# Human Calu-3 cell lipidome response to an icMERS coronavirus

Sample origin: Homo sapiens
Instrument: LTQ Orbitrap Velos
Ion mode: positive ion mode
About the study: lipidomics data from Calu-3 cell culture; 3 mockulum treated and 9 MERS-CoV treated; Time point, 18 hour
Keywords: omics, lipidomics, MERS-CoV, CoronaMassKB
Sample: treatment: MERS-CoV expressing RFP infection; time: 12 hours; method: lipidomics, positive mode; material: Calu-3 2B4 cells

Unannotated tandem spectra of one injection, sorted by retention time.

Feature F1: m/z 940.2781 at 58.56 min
149.0448 | 21
223.0634 | 19
237.0788 | 82
238.0795 | 23
239.0751 | 15
266.9988 | 25
281.0507 | 38
283.0494 | 13
285.0090 | 32
299.0621 | 17
341.0171 | 48
342.0187 | 23
343.0148 | 24
355.0691 | 100
356.0698 | 48
357.0664 | 53
359.0273 | 31
361.0255 | 14

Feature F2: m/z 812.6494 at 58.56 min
146.9817 | 25
184.0731 | 100
185.0767 | 8
207.9980 | 2
605.5508 | 2
606.5531 | 8
607.5568 | 6
627.5319 | 4
628.5345 | 20
629.5379 | 16
752.5270 | 14
753.5304 | 13

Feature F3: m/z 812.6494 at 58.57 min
184.0441 | 8
627.6970 | 3
628.6640 | 16
629.6235 | 6
752.0168 | 15
752.7128 | 100
753.5160 | 24

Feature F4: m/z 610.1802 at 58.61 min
147.0655 | 6
149.0447 | 12
221.0841 | 32
239.0947 | 7
266.9987 | 15
281.0508 | 22
285.0093 | 17
299.0610 | 11
326.9650 | 3
344.9761 | 3
355.0692 | 100
400.9838 | 16
415.0362 | 10
418.9943 | 4
489.0547 | 2

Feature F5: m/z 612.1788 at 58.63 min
149.0446 | 19
221.0841 | 38
222.0845 | 12
223.0805 | 14
239.0948 | 9
266.9986 | 13
268.9957 | 9
281.0508 | 18
282.0512 | 10
283.0479 | 14
285.0092 | 16
287.0065 | 12
299.0609 | 10
355.0693 | 67
356.0701 | 43
357.0671 | 100
402.9817 | 19
417.0340 | 13

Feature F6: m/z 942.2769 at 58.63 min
149.0439 | 25
237.0782 | 100
238.0785 | 34
239.0748 | 62
266.9986 | 29
281.0485 | 43
283.0487 | 26
285.0086 | 43
287.0051 | 23
341.0170 | 45
342.0200 | 36
343.0134 | 39
355.0688 | 85
356.0700 | 74
357.0667 | 93
358.0688 | 44
359.0641 | 24
361.0259 | 33

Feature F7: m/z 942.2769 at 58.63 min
342.9538 | 8
355.0531 | 23
356.0364 | 18
357.0712 | 35
358.0546 | 13
359.0893 | 10
372.1077 | 8
373.1090 | 12
429.0915 | 30
430.0882 | 32
431.1188 | 73
432.1150 | 29
433.0924 | 21
447.1718 | 12
505.1449 | 9
892.5353 | 31
893.2531 | 100
907.2197 | 29

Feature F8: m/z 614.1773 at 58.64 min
149.0446 | 22
221.0840 | 32
222.0846 | 18
223.0805 | 33
268.9954 | 19
281.0507 | 12
283.0476 | 26
285.0091 | 12
287.0063 | 24
301.0586 | 16
355.0690 | 22
356.0698 | 34
357.0671 | 100
358.0673 | 52
359.0648 | 57
402.9814 | 16
403.9818 | 11
404.9795 | 17

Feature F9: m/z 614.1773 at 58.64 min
221.0240 | 3
222.0403 | 2
223.0197 | 4
269.0754 | 3
282.0157 | 2
283.0180 | 6
355.0933 | 20
356.0903 | 33
357.0684 | 100
358.0492 | 55
359.0338 | 56
373.0546 | 5
374.0604 | 3
375.0649 | 3
580.1071 | 3
581.1077 | 9
596.2720 | 2
597.1259 | 4

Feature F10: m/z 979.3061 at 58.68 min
396.1521 | 14
397.1237 | 18
407.3750 | 17
588.5818 | 20
641.3356 | 29
706.4788 | 15
733.7931 | 14
757.1673 | 18
795.5508 | 21
798.8338 | 19
811.6496 | 21
813.8681 | 14
817.0107 | 24
890.9209 | 25
918.8574 | 16
919.7881 | 43
960.4608 | 15
962.0117 | 100

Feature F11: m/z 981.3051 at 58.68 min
312.0059 | 30
313.1996 | 44
330.2374 | 35
342.9137 | 39
407.2571 | 48
504.4332 | 33
561.2726 | 39
618.6080 | 30
639.4180 | 29
646.6173 | 40
732.7106 | 32
783.8992 | 36
819.1194 | 100
903.5233 | 53
906.7264 | 43
908.0696 | 34
945.8929 | 70
963.8748 | 94

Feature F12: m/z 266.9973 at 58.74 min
223.9781 | 1
224.9788 | 2
250.9671 | 2
266.9988 | 100

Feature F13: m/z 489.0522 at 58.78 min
147.0654 | 8
149.0447 | 15
400.9837 | 100
418.9944 | 24
489.0551 | 4

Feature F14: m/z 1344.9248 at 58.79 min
607.1735 | 28
683.6307 | 10
723.4308 | 29
743.9045 | 6
782.6927 | 35
788.8400 | 10
810.7674 | 57
824.0920 | 36
898.0051 | 35
1061.8795 | 58
1087.5117 | 19
1100.0197 | 17
1114.0109 | 10
1276.4625 | 16
1283.3550 | 37
1312.7219 | 46
1327.2570 | 75
1327.8810 | 100

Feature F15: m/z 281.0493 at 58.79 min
86.0555 | 3
121.0630 | 3
122.1171 | 3
139.1681 | 8
142.1080 | 3
156.1980 | 4
157.1711 | 5
170.0994 | 4
177.1463 | 4
179.1725 | 3
189.0778 | 4
193.1092 | 4
236.1888 | 3
245.2426 | 23
246.2838 | 18
263.3293 | 100
264.2978 | 40
265.1627 | 9

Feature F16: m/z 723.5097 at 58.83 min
183.9839 | 73
185.1479 | 22
186.1284 | 17
294.3370 | 11
356.3561 | 6
576.6019 | 7
577.6550 | 59
582.6816 | 6
598.5406 | 23
599.6156 | 100
608.5436 | 9
619.9448 | 8
625.5784 | 9
662.5161 | 7
663.8509 | 29
664.6120 | 74
705.8071 | 7
706.5324 | 7

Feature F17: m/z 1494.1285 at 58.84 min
605.6521 | 71
606.6503 | 100
607.6523 | 50
746.5652 | 45
747.6270 | 75
748.6130 | 43

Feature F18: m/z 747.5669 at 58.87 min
95.0851 | 2
124.9997 | 3
184.0730 | 100
185.0768 | 19
186.0773 | 7
605.5492 | 3
606.5521 | 5
607.5562 | 37

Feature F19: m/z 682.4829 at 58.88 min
173.0902 | 6
223.0915 | 4
267.0789 | 4
283.2178 | 11
297.2064 | 23
311.2348 | 24
386.3611 | 5
414.3494 | 6
444.4941 | 4
562.4828 | 10
594.9556 | 23
600.9942 | 11
626.3798 | 7
630.1151 | 6
640.4101 | 4
663.5268 | 5
664.8301 | 48
665.5580 | 100

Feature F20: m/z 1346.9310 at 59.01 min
504.4462 | 95
544.5697 | 30
622.6577 | 32
643.6143 | 60
671.6116 | 24
730.6879 | 75
738.4030 | 62
741.8806 | 45
782.6750 | 100
796.8981 | 47
836.7374 | 25
853.1595 | 33
883.0558 | 28
952.9185 | 31
1051.3348 | 74
1328.8954 | 85
1330.2155 | 47
1338.1034 | 25

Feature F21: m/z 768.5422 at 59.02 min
95.0851 | 4
109.1008 | 4
120.9659 | 61
145.9976 | 5
146.9816 | 9
164.0081 | 90
184.0730 | 37
265.2522 | 5
441.2371 | 11
443.2524 | 5
461.2628 | 5
563.5390 | 6
605.5495 | 100
627.5310 | 89
645.5417 | 4
686.4373 | 4
709.5127 | 8
725.5074 | 11

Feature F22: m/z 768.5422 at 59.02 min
163.9192 | 4
184.0182 | 3
406.3489 | 3
407.3359 | 4
605.6512 | 4
627.5960 | 58
645.5737 | 5
686.4963 | 4
708.5988 | 2
709.5562 | 29
725.5422 | 100

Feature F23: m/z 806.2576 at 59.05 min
163.0602 | 3
184.0730 | 4
237.0790 | 100
238.0796 | 29
239.0755 | 28
311.0974 | 6
312.0985 | 3
313.0951 | 3

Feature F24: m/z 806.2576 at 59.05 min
237.0333 | 16
238.0094 | 6
239.0308 | 5
606.6271 | 4
665.6467 | 6
747.5656 | 2
755.7891 | 5
756.5562 | 22
757.2448 | 100

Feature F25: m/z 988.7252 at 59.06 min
331.9821 | 17
352.1899 | 22
380.3274 | 10
428.2964 | 10
629.5076 | 11
646.7986 | 16
657.8145 | 11
663.6101 | 18
664.8193 | 12
772.5301 | 14
788.7845 | 10
808.8365 | 23
816.7339 | 13
826.7042 | 16
928.7643 | 23
956.6841 | 12
959.9763 | 10
970.8255 | 100

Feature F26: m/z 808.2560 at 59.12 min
163.0603 | 4
184.0729 | 8
237.0790 | 100
238.0795 | 49
239.0755 | 72
240.0771 | 14
241.0712 | 5
311.0970 | 5
312.0992 | 3
313.0947 | 7

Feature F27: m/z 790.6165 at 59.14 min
184.0135 | 100
184.9858 | 21
186.0199 | 4
406.3621 | 4
747.6089 | 2
790.6245 | 12

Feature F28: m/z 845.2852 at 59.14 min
659.6249 | 11
660.6392 | 17
661.5939 | 4
682.9182 | 2
703.6638 | 3
704.6615 | 2
756.9835 | 3
785.5636 | 100
786.5948 | 53
801.6030 | 3
826.7615 | 2

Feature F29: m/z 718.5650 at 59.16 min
184.0161 | 62
325.2989 | 4
326.2977 | 5
339.3281 | 19
340.3234 | 27
341.3194 | 12
364.3015 | 11
365.3083 | 12
366.3223 | 4
378.3221 | 77
379.3141 | 100
380.2893 | 45
392.3301 | 17
393.3101 | 23
394.3417 | 12
577.6035 | 31
699.6648 | 20
700.6331 | 28

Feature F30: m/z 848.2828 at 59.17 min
183.9727 | 100
221.9517 | 10
627.6542 | 5
641.5716 | 6
649.5126 | 13
663.6810 | 10
665.5595 | 15
705.8873 | 5
706.8156 | 32
707.6207 | 42
725.4994 | 5
747.5823 | 67
761.6467 | 4
766.6679 | 7
788.5641 | 23
789.5792 | 69
790.7678 | 4
829.7813 | 4

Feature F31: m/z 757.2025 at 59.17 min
120.9656 | 13
146.9814 | 67
164.0076 | 16
184.0728 | 89
237.0794 | 22
363.2882 | 38
364.2924 | 65
365.2939 | 37
392.2964 | 11
489.2357 | 8
551.5439 | 33
552.5520 | 7
573.4729 | 24
593.5521 | 7
659.5343 | 25
668.9561 | 12
697.5154 | 100
698.5228 | 31

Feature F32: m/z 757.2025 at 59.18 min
237.0185 | 87
238.0166 | 30
239.0177 | 32
311.0906 | 13
363.3058 | 17
364.3166 | 34
365.2945 | 29
391.3210 | 11
392.3388 | 67
393.3294 | 100
394.3143 | 54
534.2534 | 10
535.1595 | 28
615.6245 | 48
659.5833 | 10
697.5443 | 56
698.5569 | 25
738.6225 | 40

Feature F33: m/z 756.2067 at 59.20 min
237.0276 | 28
238.0231 | 12
311.0945 | 4
312.1083 | 3
363.2980 | 28
364.2702 | 37
365.2924 | 11
390.3216 | 6
392.3329 | 100
393.3063 | 95
394.2909 | 12
533.1938 | 4
534.1434 | 10
614.6008 | 10
615.5769 | 5
697.5603 | 10
737.5821 | 29
738.6343 | 6

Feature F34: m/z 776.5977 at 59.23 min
95.0852 | 2
120.9660 | 15
121.1010 | 2
124.9997 | 3
145.9977 | 2
164.0082 | 17
184.0730 | 100
185.0767 | 6
307.2992 | 6
387.2891 | 4
465.2368 | 7
613.5544 | 2
635.5366 | 7
636.5402 | 3
733.5134 | 8
734.5165 | 3

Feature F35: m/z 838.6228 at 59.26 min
183.9687 | 100
552.4474 | 2
653.6060 | 32
654.5936 | 14
655.6055 | 17
777.8394 | 8
778.6268 | 81
779.6077 | 100
795.5541 | 4

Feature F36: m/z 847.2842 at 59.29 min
184.0610 | 20
524.4630 | 6
662.7354 | 41
663.7207 | 10
664.7078 | 11
679.5512 | 6
705.1890 | 6
706.7664 | 100
709.7911 | 6
758.8729 | 9
784.7161 | 8
786.9648 | 11
787.7593 | 64
788.7502 | 26
789.6802 | 16
822.6550 | 7
829.2438 | 14
829.8957 | 6

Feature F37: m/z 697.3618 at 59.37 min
305.3055 | 20
323.3158 | 100
340.0136 | 28
678.2166 | 2
679.1432 | 4
680.2644 | 57

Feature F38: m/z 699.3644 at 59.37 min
153.1980 | 3
209.2301 | 3
280.3013 | 12
281.3223 | 3
294.2427 | 7
305.2655 | 19
306.2880 | 14
323.2984 | 98
324.3302 | 46
325.3149 | 52
339.9641 | 22
340.9987 | 12
341.9941 | 25
680.7535 | 15
681.7430 | 36
682.3580 | 100

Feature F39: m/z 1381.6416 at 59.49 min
671.6973 | 8
777.2681 | 10
789.6842 | 16
798.5800 | 8
814.7672 | 100
815.7488 | 25
851.8677 | 8
1015.8691 | 17
1040.8046 | 11
1071.9806 | 9
1075.6201 | 12
1080.9728 | 12
1134.9075 | 13
1239.1431 | 9
1253.3180 | 13
1308.5093 | 13
1345.7692 | 11
1363.9016 | 16

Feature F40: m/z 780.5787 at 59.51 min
363.3626 | 26
364.3395 | 39
387.3814 | 16
388.3864 | 30
389.4017 | 17
390.3827 | 30
391.4550 | 14
392.4006 | 69
393.3840 | 81
394.3696 | 36
417.4774 | 24
418.3923 | 100
420.3992 | 13
421.4001 | 17
639.6599 | 82
721.6240 | 29
761.7090 | 12
762.6942 | 43

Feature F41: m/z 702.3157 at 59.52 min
95.0852 | 2
109.1013 | 2
135.1157 | 3
237.0783 | 5
265.2522 | 4
266.2838 | 6
311.2594 | 5
313.2737 | 3
339.2888 | 100
364.2601 | 14
702.3205 | 41

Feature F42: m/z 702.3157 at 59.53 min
237.1392 | 4
339.3069 | 28
364.2892 | 100
365.2885 | 3
390.3852 | 3
392.4013 | 5
684.6255 | 19

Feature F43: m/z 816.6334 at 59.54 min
183.9608 | 100
184.9471 | 28
185.9390 | 9
369.1462 | 2
631.6676 | 4
693.5167 | 7
757.5202 | 14
773.5321 | 7
798.5320 | 3

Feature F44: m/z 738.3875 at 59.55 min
95.0848 | 6
120.9658 | 28
121.1008 | 8
135.1165 | 5
145.9976 | 5
164.0080 | 42
184.0727 | 9
266.2838 | 18
267.2873 | 13
293.2831 | 16
294.3149 | 100
295.3181 | 93
296.3215 | 9
427.2227 | 6
441.2380 | 11
575.5408 | 14
597.5217 | 11
695.4969 | 34

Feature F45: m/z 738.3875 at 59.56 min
163.9133 | 3
267.3157 | 2
294.3113 | 16
295.2965 | 15
361.2673 | 4
378.2847 | 15
400.3997 | 5
414.3618 | 3
597.6559 | 4
613.7347 | 3
614.6891 | 3
615.6534 | 3
640.6945 | 2
679.6279 | 7
695.5885 | 100
720.7928 | 7

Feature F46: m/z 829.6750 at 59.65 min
184.0048 | 100
630.6310 | 6
644.6934 | 2
770.6595 | 3
811.7161 | 36

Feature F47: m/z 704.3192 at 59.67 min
183.9826 | 73
185.0159 | 7
313.3692 | 12
327.3361 | 11
339.3666 | 20
340.3542 | 19
341.3600 | 20
364.2315 | 80
365.2393 | 100
366.2476 | 44
378.3397 | 14
391.4727 | 5
392.3453 | 49
563.5745 | 99
605.6060 | 7
644.6430 | 5
685.6275 | 28
686.6175 | 49

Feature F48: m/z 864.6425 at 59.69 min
184.0292 | 100
355.1133 | 4
552.4493 | 4
679.6802 | 13
681.7221 | 6
777.6566 | 4
782.7001 | 40
804.6312 | 12
805.6844 | 35
806.7361 | 2
815.3369 | 2
846.8124 | 3

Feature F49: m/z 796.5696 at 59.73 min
184.0730 | 100
369.3358 | 11
655.5653 | 25

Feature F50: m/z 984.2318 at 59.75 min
642.6998 | 31
660.7081 | 23
768.8250 | 32
798.7866 | 34
811.7891 | 27
822.8599 | 40
860.9477 | 24
861.6939 | 100
877.1966 | 37
894.0776 | 21
922.1566 | 20
924.6501 | 35
926.8406 | 21
933.1828 | 29
949.2668 | 67
966.0148 | 84
966.8714 | 89
967.9531 | 27

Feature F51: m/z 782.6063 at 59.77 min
146.9818 | 92
184.0732 | 78
364.2877 | 5
365.2664 | 5
390.3085 | 6
391.3166 | 9
392.3236 | 12
393.3271 | 8
417.3360 | 13
418.3396 | 30
419.3428 | 23
577.4988 | 20
577.5729 | 22
599.4959 | 71
600.4990 | 12
641.5847 | 6
723.5295 | 100
724.5358 | 19

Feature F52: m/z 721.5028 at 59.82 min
184.0730 | 100
185.0768 | 10
371.0465 | 51

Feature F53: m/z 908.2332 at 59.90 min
147.0654 | 3
149.0447 | 7
207.0318 | 4
223.0634 | 19
225.0425 | 8
266.9986 | 18
281.0506 | 38
285.0092 | 21
297.0823 | 2
299.0610 | 19
341.0172 | 38
355.0692 | 100
359.0278 | 20
371.1002 | 5
415.0356 | 3
429.0878 | 11

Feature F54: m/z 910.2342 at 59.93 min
149.0447 | 11
223.0637 | 27
225.0437 | 13
266.9987 | 23
281.0510 | 43
282.0512 | 15
283.0479 | 15
285.0094 | 30
299.0611 | 23
341.0172 | 40
342.0180 | 18
343.0152 | 21
355.0695 | 100
356.0702 | 49
357.0671 | 57
359.0280 | 22
361.0254 | 12
429.0882 | 11

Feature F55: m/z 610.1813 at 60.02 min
147.0655 | 6
149.0447 | 13
221.0842 | 33
239.0947 | 8
266.9987 | 14
281.0508 | 22
285.0093 | 18
299.0611 | 11
326.9650 | 3
344.9756 | 3
355.0693 | 100
400.9838 | 15
415.0363 | 10
418.9946 | 4
489.0551 | 2

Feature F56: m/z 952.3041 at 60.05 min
266.8990 | 5
281.0400 | 9
341.0499 | 11
355.0178 | 47
371.0738 | 11
429.0454 | 100
445.0538 | 14
503.0819 | 12
519.1993 | 6
651.0673 | 6
829.6859 | 5
887.7297 | 6
889.0769 | 60
891.6109 | 4
892.6165 | 5
933.8830 | 5
934.7780 | 4
936.1454 | 4

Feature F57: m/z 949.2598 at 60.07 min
468.7096 | 20
615.5873 | 15
624.7226 | 26
633.5831 | 37
635.6760 | 32
755.6701 | 17
845.1608 | 39
859.3026 | 17
863.7426 | 31
888.7664 | 27
889.6182 | 40
890.8171 | 29
913.8397 | 19
914.8906 | 21
930.8588 | 44
931.8179 | 100
932.9465 | 48
939.9646 | 18

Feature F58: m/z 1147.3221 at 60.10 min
429.7693 | 13
472.5371 | 12
505.1682 | 11
587.3598 | 12
798.5844 | 12
864.5731 | 26
888.8926 | 12
956.9297 | 13
966.3005 | 13
986.8306 | 11
1045.8062 | 22
1088.0238 | 15
1090.9468 | 23
1103.8680 | 13
1112.1720 | 14
1113.2147 | 100
1130.1768 | 11
1130.9706 | 11

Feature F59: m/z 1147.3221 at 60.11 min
281.1357 | 11
355.1208 | 11
356.1744 | 19
429.1825 | 25
504.2762 | 13
513.4672 | 13
563.2802 | 9
584.6141 | 9
602.7820 | 8
642.4849 | 8
660.8234 | 14
1059.0438 | 8
1085.8928 | 8
1111.3829 | 34
1112.2228 | 100
1112.9501 | 8
1128.9745 | 14
1129.9993 | 34

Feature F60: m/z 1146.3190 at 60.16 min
266.8943 | 6
281.0143 | 14
341.0512 | 12
355.0405 | 48
371.1114 | 13
401.1937 | 5
429.0005 | 47
503.0920 | 24
577.1459 | 11
776.7558 | 4
870.5490 | 5
983.8263 | 5
1011.9875 | 5
1067.1792 | 5
1085.9735 | 7
1110.3647 | 32
1111.2920 | 100
1127.9429 | 11

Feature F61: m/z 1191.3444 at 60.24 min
441.4260 | 100
492.4686 | 38
523.1523 | 27
627.6124 | 29
709.3219 | 25
768.7918 | 36
957.9597 | 18
1044.4243 | 63
1102.9489 | 86
1148.9769 | 71
1174.3336 | 50
1175.2258 | 72
1176.3392 | 21

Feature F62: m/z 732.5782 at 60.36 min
184.0093 | 15
339.2929 | 11
340.2993 | 17
341.2889 | 9
364.2921 | 74
365.2749 | 100
366.2421 | 52
367.3144 | 18
368.3194 | 34
369.3250 | 23
392.3243 | 47
393.2908 | 68
394.2689 | 42
419.3171 | 3
420.3124 | 3
591.6054 | 4
713.6443 | 6
714.6077 | 50

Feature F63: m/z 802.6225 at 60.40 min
184.0283 | 100
184.8693 | 3
414.3557 | 9
491.3647 | 2
509.3478 | 4
661.6606 | 13
679.7062 | 8
758.7834 | 2
759.6308 | 95
784.7675 | 4

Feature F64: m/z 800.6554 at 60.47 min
183.9839 | 100
185.0023 | 15
185.9454 | 3
658.6585 | 2
659.6339 | 18
740.6329 | 5
741.6292 | 2
757.6378 | 6
782.7025 | 3

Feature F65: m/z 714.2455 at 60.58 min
221.0841 | 3
237.0788 | 100
294.3151 | 11
295.3183 | 12
311.0974 | 6

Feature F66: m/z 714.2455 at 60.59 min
206.9738 | 6
237.0176 | 100
294.2909 | 10
295.2790 | 11
311.0740 | 14
355.0386 | 8
371.0626 | 12
385.0897 | 6
429.0610 | 2
445.1826 | 6
459.1248 | 5
533.1231 | 3
607.1721 | 2

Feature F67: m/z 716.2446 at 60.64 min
184.0729 | 4
221.0839 | 3
237.0790 | 100
238.0794 | 30
239.0755 | 34
311.0971 | 5
313.0948 | 3

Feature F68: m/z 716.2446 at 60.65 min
207.0046 | 7
237.0586 | 100
238.0385 | 34
239.0327 | 43
311.0966 | 11
312.0835 | 5
313.0732 | 8
355.1814 | 4
357.0686 | 5
371.1912 | 6
372.1622 | 5
373.1068 | 10
378.3125 | 6
385.1779 | 4
387.1731 | 5
445.1176 | 4
447.1886 | 5
461.2318 | 5

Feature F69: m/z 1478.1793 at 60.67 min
606.5929 | 15
703.6373 | 12
706.5239 | 35
718.9922 | 13
732.5928 | 28
748.2963 | 13
760.5457 | 25
772.8392 | 26
774.7670 | 100
789.7203 | 13
912.3358 | 12
957.7256 | 21
999.0332 | 20
1147.9995 | 12
1196.5789 | 13
1336.5693 | 15
1355.1768 | 13
1460.3842 | 23

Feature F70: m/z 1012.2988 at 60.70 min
267.0378 | 10
281.0435 | 23
282.0735 | 15
341.0204 | 13
355.0669 | 41
356.1409 | 23
371.1453 | 8
372.1143 | 11
429.0747 | 60
430.0949 | 47
445.0659 | 9
446.1902 | 7
503.0910 | 54
504.1271 | 54
963.1534 | 11
964.1445 | 100
977.7429 | 10
978.4028 | 26

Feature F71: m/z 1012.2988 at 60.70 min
266.9101 | 7
280.9750 | 33
299.0270 | 4
324.9882 | 4
340.9674 | 22
355.0415 | 49
371.0753 | 22
415.0860 | 4
429.0571 | 99
445.0014 | 20
503.0291 | 100
519.1000 | 8
725.1096 | 8
947.0059 | 5
960.8374 | 4
962.0296 | 9
963.1680 | 93
977.2000 | 31

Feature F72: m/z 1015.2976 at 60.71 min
282.1104 | 17
283.1227 | 15
341.1582 | 13
355.1392 | 35
356.1795 | 30
357.1161 | 30
429.1682 | 37
430.1694 | 56
431.2084 | 42
432.1813 | 27
503.0107 | 24
504.0568 | 50
505.2660 | 28
506.2435 | 36
964.8884 | 16
965.6635 | 39
966.3843 | 100
980.4173 | 45

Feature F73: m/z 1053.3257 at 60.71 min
295.0894 | 5
465.4648 | 5
535.1831 | 5
605.6990 | 5
609.2111 | 4
667.9107 | 5
757.0653 | 18
831.3521 | 9
877.0400 | 8
891.1639 | 60
891.9840 | 5
893.0884 | 4
965.0528 | 100
994.8306 | 4
1016.9233 | 4
1026.2911 | 4
1035.1360 | 7
1035.9446 | 8

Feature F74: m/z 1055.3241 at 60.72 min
442.2349 | 7
451.3239 | 6
606.7891 | 8
670.8140 | 11
684.8229 | 7
757.0637 | 6
759.1482 | 8
798.7506 | 7
833.2142 | 15
879.1379 | 10
892.3367 | 9
893.1055 | 34
965.2396 | 14
966.2028 | 13
967.1819 | 100
967.8452 | 6
1019.7544 | 15
1038.0387 | 10
